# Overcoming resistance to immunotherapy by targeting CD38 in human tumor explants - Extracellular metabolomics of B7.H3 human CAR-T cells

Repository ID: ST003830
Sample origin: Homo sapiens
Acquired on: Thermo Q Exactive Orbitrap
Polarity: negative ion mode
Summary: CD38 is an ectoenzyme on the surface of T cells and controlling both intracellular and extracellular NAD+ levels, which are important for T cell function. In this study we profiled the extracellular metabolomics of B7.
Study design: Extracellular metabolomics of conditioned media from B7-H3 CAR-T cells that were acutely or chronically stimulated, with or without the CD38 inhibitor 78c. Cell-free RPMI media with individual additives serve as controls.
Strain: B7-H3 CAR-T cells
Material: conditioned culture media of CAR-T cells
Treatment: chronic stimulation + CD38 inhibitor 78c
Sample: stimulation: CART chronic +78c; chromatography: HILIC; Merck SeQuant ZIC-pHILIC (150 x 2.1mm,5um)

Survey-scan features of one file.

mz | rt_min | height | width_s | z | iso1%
372.971 | 9.36 | 3.0e5 | 8 | - | -
158.061 | 9.36 | 2.9e5 | 82 | - | -
142.998 | 9.38 | 2.5e6 | 8 | 1 | 8
292.058 | 9.38 | 1.0e6 | 7 | - | -
311.109 | 9.38 | 8.2e5 | 8 | - | -
337.088 | 9.38 | 7.1e5 | 9 | - | -
445.153 | 9.38 | 3.4e5 | 5 | - | -
167.082 | 9.38 | 2.6e5 | 7 | - | -
349.058 | 9.39 | 2.9e6 | 11 | 1 | 15
299.097 | 9.39 | 2.4e6 | 8 | 1 | 8
343.076 | 9.39 | 7.8e5 | 9 | - | -
371.083 | 9.39 | 7.4e5 | 16 | - | -
257.077 | 9.39 | 5.6e5 | 8 | - | -
329.032 | 9.39 | 4.3e5 | 13 | - | -
315.071 | 9.39 | 3.3e5 | 6 | - | -
153.067 | 9.39 | 3.2e5 | 48 | - | -
242.012 | 9.39 | 3.1e5 | 10 | - | -
175.002 | 9.39 | 2.9e5 | 13 | - | -
254.015 | 9.39 | 2.8e5 | 22 | - | -
271.003 | 9.39 | 2.7e5 | 6 | - | -
117.036 | 9.39 | 2.6e5 | 10 | - | -
111.020 | 9.41 | 6.8e5 | 11 | - | -
131.050 | 9.41 | 6.6e5 | 6 | - | -
130.998 | 9.41 | 6.2e5 | 19 | - | -
305.062 | 9.41 | 4.9e5 | 9 | - | -
278.042 | 9.41 | 3.4e5 | 9 | - | -
429.048 | 9.41 | 3.1e5 | 9 | - | -
125.011 | 9.41 | 2.8e5 | 11 | - | -
374.041 | 9.43 | 2.2e6 | 11 | - | -
319.047 | 9.43 | 1.0e6 | 10 | - | -
300.039 | 9.43 | 9.6e5 | 10 | - | -
348.062 | 9.43 | 7.0e5 | 11 | - | -
132.043 | 9.43 | 6.5e5 | 10 | - | -
374.053 | 9.43 | 6.0e5 | 11 | - | -
335.042 | 9.43 | 5.8e5 | 15 | - | -
333.027 | 9.43 | 4.5e5 | 16 | - | -
323.073 | 9.43 | 4.5e5 | 9 | - | -
278.051 | 9.43 | 4.3e5 | 11 | - | -
345.027 | 9.43 | 4.2e5 | 11 | - | -
174.998 | 9.43 | 3.9e5 | 13 | - | -
450.106 | 9.43 | 3.8e5 | 9 | - | -
341.072 | 9.43 | 3.6e5 | 11 | - | -
325.041 | 9.43 | 3.5e5 | 14 | - | -
96.009 | 9.43 | 2.9e5 | 39 | - | -
318.051 | 9.43 | 2.7e5 | 7 | - | -
339.057 | 9.45 | 1.8e6 | 14 | 1 | 13
285.081 | 9.45 | 1.8e6 | 9 | - | -
201.021 | 9.45 | 1.5e6 | 9 | - | -
357.027 | 9.45 | 6.6e5 | 9 | - | -
189.004 | 9.45 | 6.0e5 | 10 | - | -
383.047 | 9.45 | 5.9e5 | 26 | - | -
322.021 | 9.45 | 5.0e5 | 8 | - | -
391.051 | 9.45 | 3.4e5 | 13 | - | -
377.053 | 9.45 | 3.4e5 | 11 | - | -
355.052 | 9.45 | 3.0e5 | 17 | - | -
355.979 | 9.45 | 2.9e5 | 16 | - | -
389.012 | 9.45 | 2.8e5 | 8 | - | -
316.035 | 9.47 | 2.2e6 | 10 | 1 | 9
153.028 | 9.47 | 2.0e6 | 13 | - | -
95.025 | 9.47 | 1.1e6 | 10 | - | -
346.046 | 9.47 | 8.2e5 | 9 | - | -
253.002 | 9.47 | 8.2e5 | 18 | - | -
222.043 | 9.47 | 6.2e5 | 10 | - | -
112.988 | 9.47 | 5.0e5 | 13 | - | -
372.031 | 9.47 | 4.3e5 | 7 | - | -
123.902 | 9.47 | 4.1e5 | 36 | - | -
171.026 | 9.47 | 3.9e5 | 13 | - | -
169.002 | 9.47 | 3.6e5 | 6 | - | -
328.052 | 9.47 | 2.6e5 | 8 | - | -
373.039 | 9.49 | 1.4e6 | 8 | - | -
323.028 | 9.49 | 4.9e5 | 11 | - | -
437.020 | 9.49 | 4.5e5 | 8 | - | -
175.031 | 9.51 | 2.0e6 | 16 | - | -
452.095 | 9.51 | 1.6e6 | 14 | 1 | 19
329.060 | 9.51 | 1.4e6 | 10 | - | -
356.976 | 9.51 | 8.7e5 | 17 | - | -
278.002 | 9.51 | 8.6e5 | 14 | - | -
175.086 | 9.51 | 7.6e5 | 10 | - | -
197.006 | 9.51 | 4.7e5 | 11 | - | -
365.036 | 9.51 | 4.0e5 | 16 | - | -
200.024 | 9.51 | 3.6e5 | 10 | - | -
432.923 | 9.51 | 3.1e5 | 20 | - | -
234.991 | 9.51 | 2.8e5 | 22 | - | -
345.063 | 9.51 | 2.7e5 | 13 | - | -
309.080 | 9.53 | 8.8e5 | 25 | - | -
337.077 | 9.53 | 8.2e5 | 9 | - | -
577.234 | 9.53 | 5.8e5 | 14 | 3 | 61
174.964 | 9.53 | 4.4e5 | 7 | - | -
157.050 | 9.53 | 3.0e5 | 36 | - | -
175.051 | 9.53 | 2.9e5 | 7 | - | -
123.056 | 9.55 | 7.5e5 | 43 | - | -
157.123 | 9.55 | 4.0e5 | 51 | - | -
353.072 | 9.55 | 2.8e5 | 7 | - | -
166.054 | 9.57 | 8.0e5 | 94 | - | -
309.046 | 9.57 | 7.2e5 | 20 | - | -
866.858 | 9.57 | 5.6e5 | 18 | 2 | 76
108.045 | 9.59 | 8.3e5 | 58 | - | -
349.041 | 9.59 | 4.6e5 | 17 | - | -
132.868 | 9.59 | 3.8e5 | 6 | - | -
432.672 | 9.59 | 2.9e5 | 14 | - | -
